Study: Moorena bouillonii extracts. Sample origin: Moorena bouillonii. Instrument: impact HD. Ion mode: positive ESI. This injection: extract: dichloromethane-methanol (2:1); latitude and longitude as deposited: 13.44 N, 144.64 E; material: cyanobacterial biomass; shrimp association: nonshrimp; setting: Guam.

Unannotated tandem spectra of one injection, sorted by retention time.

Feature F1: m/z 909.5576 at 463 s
537.224 (0.18)
538.233 (0.10)
555.236 (0.17)
556.238 (0.10)
581.216 (0.18)
587.265 (0.12)
613.241 (0.20)
614.243 (0.07)
626.277 (0.08)
627.275 (0.09)
629.231 (0.09)
631.254 (1.00)
632.256 (0.37)
909.553 (0.71)

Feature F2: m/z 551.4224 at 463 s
105.041 (0.48)
119.059 (1.00)
121.076 (0.53)
123.090 (0.46)
133.040 (0.49)
133.075 (0.54)
135.057 (0.42)
157.079 (0.49)
159.093 (0.62)
161.111 (0.40)
171.096 (0.61)
205.142 (0.74)
223.132 (0.43)
514.386 (0.59)

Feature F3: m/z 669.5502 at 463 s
173.038 (0.04)
283.251 (0.05)
311.283 (0.04)
359.211 (0.04)
391.240 (1.00)
392.243 (0.32)
393.241 (0.04)
609.261 (0.05)
610.263 (0.04)
650.551 (0.15)
651.554 (0.07)
667.479 (0.06)
667.522 (0.04)
669.548 (0.44)

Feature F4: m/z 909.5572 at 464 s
537.229 (0.21)
538.225 (0.10)
539.255 (0.06)
555.239 (0.17)
556.237 (0.08)
581.215 (0.13)
587.261 (0.11)
613.241 (0.17)
629.226 (0.12)
631.253 (1.00)
632.256 (0.44)
633.259 (0.08)
905.572 (0.07)
909.555 (0.75)

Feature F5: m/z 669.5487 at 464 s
96.052 (0.03)
173.037 (0.04)
191.048 (0.04)
283.250 (0.04)
293.124 (0.03)
311.287 (0.03)
359.212 (0.05)
380.251 (0.04)
391.239 (1.00)
392.242 (0.21)
650.556 (0.17)
651.554 (0.05)
667.483 (0.04)
669.550 (0.50)

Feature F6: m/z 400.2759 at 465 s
165.033 (0.04)
255.103 (0.04)
397.287 (0.04)
400.275 (1.00)

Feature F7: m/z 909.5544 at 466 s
537.224 (0.20)
538.230 (0.09)
555.237 (0.16)
569.204 (0.10)
581.215 (0.18)
587.263 (0.15)
613.244 (0.11)
614.244 (0.09)
629.224 (0.17)
630.229 (0.11)
631.254 (1.00)
632.260 (0.29)
633.260 (0.13)
909.556 (0.88)

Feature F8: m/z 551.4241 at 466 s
105.041 (0.37)
119.060 (0.33)
121.075 (0.63)
131.061 (0.34)
133.039 (0.39)
133.079 (0.43)
145.077 (0.59)
147.093 (0.35)
157.081 (0.41)
159.095 (0.39)
175.126 (0.45)
205.141 (1.00)
211.129 (0.34)
223.131 (0.39)

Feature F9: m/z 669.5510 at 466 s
191.050 (0.03)
283.255 (0.06)
311.284 (0.08)
359.212 (0.08)
360.218 (0.03)
361.231 (0.03)
380.249 (0.04)
391.239 (1.00)
392.243 (0.29)
398.267 (0.03)
650.551 (0.16)
651.552 (0.08)
666.542 (0.04)
669.555 (0.43)

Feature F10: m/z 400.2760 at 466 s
123.016 (0.04)
139.044 (0.04)
206.098 (0.05)
400.275 (1.00)

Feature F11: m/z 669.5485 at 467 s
173.041 (0.04)
255.162 (0.04)
283.252 (0.12)
311.286 (0.09)
359.208 (0.06)
361.229 (0.05)
380.251 (0.05)
391.239 (1.00)
392.243 (0.25)
393.251 (0.04)
650.552 (0.23)
651.558 (0.10)
667.472 (0.04)
669.551 (0.41)

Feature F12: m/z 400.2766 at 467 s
398.285 (0.03)
400.275 (1.00)

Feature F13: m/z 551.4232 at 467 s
105.041 (0.78)
119.058 (0.95)
123.091 (0.88)
133.078 (1.00)
145.076 (0.99)
147.094 (0.65)
157.080 (0.55)
159.095 (0.73)
169.082 (0.50)
183.098 (0.50)
187.129 (0.56)
205.140 (0.93)
459.356 (0.57)
514.389 (0.81)

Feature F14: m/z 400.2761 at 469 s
123.016 (0.03)
181.064 (0.03)
191.049 (0.03)
400.276 (1.00)

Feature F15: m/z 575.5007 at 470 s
123.016 (0.04)
181.065 (0.03)
209.060 (0.03)
237.097 (0.05)
435.253 (0.04)
507.269 (0.04)
535.266 (0.34)
536.272 (0.10)
572.467 (0.03)
572.575 (0.18)
573.412 (0.04)
573.478 (0.07)
573.578 (0.07)
575.500 (1.00)

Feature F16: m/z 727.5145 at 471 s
327.121 (0.01)
555.462 (0.03)
641.474 (0.24)
642.478 (0.10)
643.488 (0.02)
685.439 (0.16)
686.446 (0.05)
687.439 (0.03)
724.581 (0.03)
724.627 (0.03)
724.773 (0.05)
725.576 (0.02)
725.771 (0.04)
727.515 (1.00)

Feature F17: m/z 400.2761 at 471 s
119.060 (0.03)
211.077 (0.05)
400.275 (1.00)

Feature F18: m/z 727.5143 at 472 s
163.053 (0.02)
327.127 (0.02)
555.438 (0.03)
641.476 (0.26)
642.482 (0.09)
643.477 (0.02)
685.440 (0.17)
686.435 (0.06)
724.604 (0.03)
724.770 (0.04)
725.534 (0.02)
725.601 (0.04)
725.774 (0.05)
727.514 (1.00)

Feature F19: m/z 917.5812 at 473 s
551.262 (0.97)
552.266 (0.62)
553.268 (0.12)
579.256 (0.16)
580.264 (0.07)
591.264 (0.09)
607.257 (0.12)
639.280 (0.81)
640.285 (0.38)
641.288 (0.07)
830.569 (0.09)
885.553 (0.20)
886.556 (0.12)
917.580 (1.00)

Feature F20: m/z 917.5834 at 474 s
551.266 (0.61)
552.268 (0.35)
553.278 (0.16)
579.259 (0.28)
580.265 (0.10)
606.252 (0.09)
607.255 (0.29)
638.270 (0.11)
639.283 (0.68)
640.286 (0.34)
800.561 (0.07)
885.551 (0.29)
886.563 (0.15)
917.584 (1.00)

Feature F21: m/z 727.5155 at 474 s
123.016 (0.02)
328.132 (0.02)
555.434 (0.02)
641.476 (0.22)
642.477 (0.11)
643.476 (0.02)
685.438 (0.83)
686.438 (0.44)
687.441 (0.08)
724.545 (0.02)
724.592 (0.04)
724.775 (0.04)
725.573 (0.04)
727.514 (1.00)

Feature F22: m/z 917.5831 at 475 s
551.264 (0.38)
552.268 (0.30)
553.274 (0.10)
565.241 (0.15)
579.259 (0.28)
580.262 (0.14)
607.254 (0.19)
608.259 (0.10)
639.282 (0.81)
640.286 (0.37)
641.285 (0.08)
885.561 (0.30)
886.559 (0.18)
917.582 (1.00)

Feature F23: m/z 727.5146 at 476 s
641.475 (0.06)
685.438 (1.00)
686.441 (0.40)
687.446 (0.10)
688.454 (0.02)
724.771 (0.03)
727.514 (0.28)

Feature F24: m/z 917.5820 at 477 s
551.263 (0.26)
552.270 (0.27)
553.276 (0.10)
565.243 (0.16)
579.260 (0.47)
580.263 (0.26)
607.258 (0.30)
639.281 (1.00)
640.281 (0.41)
799.560 (0.11)
885.556 (0.46)
886.559 (0.25)
887.561 (0.14)
917.582 (0.99)

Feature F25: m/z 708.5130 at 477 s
439.198 (0.14)
495.264 (1.00)
496.266 (0.28)
497.271 (0.06)
551.329 (0.95)
552.329 (0.46)
553.337 (0.09)
607.388 (0.84)
608.395 (0.56)
609.398 (0.12)
663.453 (0.90)
664.458 (0.34)
665.470 (0.08)
706.535 (0.08)

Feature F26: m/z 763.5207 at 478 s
101.042 (1.00)
103.045 (0.04)
162.070 (0.05)
197.058 (0.04)
207.114 (0.03)
237.066 (0.03)
760.418 (0.03)
760.705 (0.11)
760.769 (0.04)
761.552 (0.06)
761.697 (0.05)
761.780 (0.05)

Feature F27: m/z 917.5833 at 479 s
503.240 (0.11)
552.270 (0.16)
565.245 (0.17)
579.261 (0.50)
580.261 (0.24)
606.249 (0.08)
607.255 (0.33)
608.257 (0.14)
639.283 (0.85)
640.285 (0.32)
799.554 (0.11)
885.556 (0.42)
886.558 (0.24)
917.584 (1.00)

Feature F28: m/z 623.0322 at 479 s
289.932 (0.05)
331.947 (0.11)
351.950 (0.09)
393.964 (0.19)
413.973 (0.12)
415.965 (0.13)
455.982 (0.12)
475.993 (0.16)
477.986 (0.37)
478.982 (0.05)
540.004 (0.92)
541.006 (0.09)
558.014 (0.33)
623.032 (1.00)

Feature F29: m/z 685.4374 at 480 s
683.570 (0.01)
685.437 (1.00)

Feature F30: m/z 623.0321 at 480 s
309.942 (0.04)
331.945 (0.10)
351.953 (0.06)
393.964 (0.19)
413.970 (0.12)
415.967 (0.10)
455.982 (0.16)
457.980 (0.06)
475.995 (0.12)
477.985 (0.36)
540.004 (0.79)
541.007 (0.07)
558.018 (0.33)
623.032 (1.00)
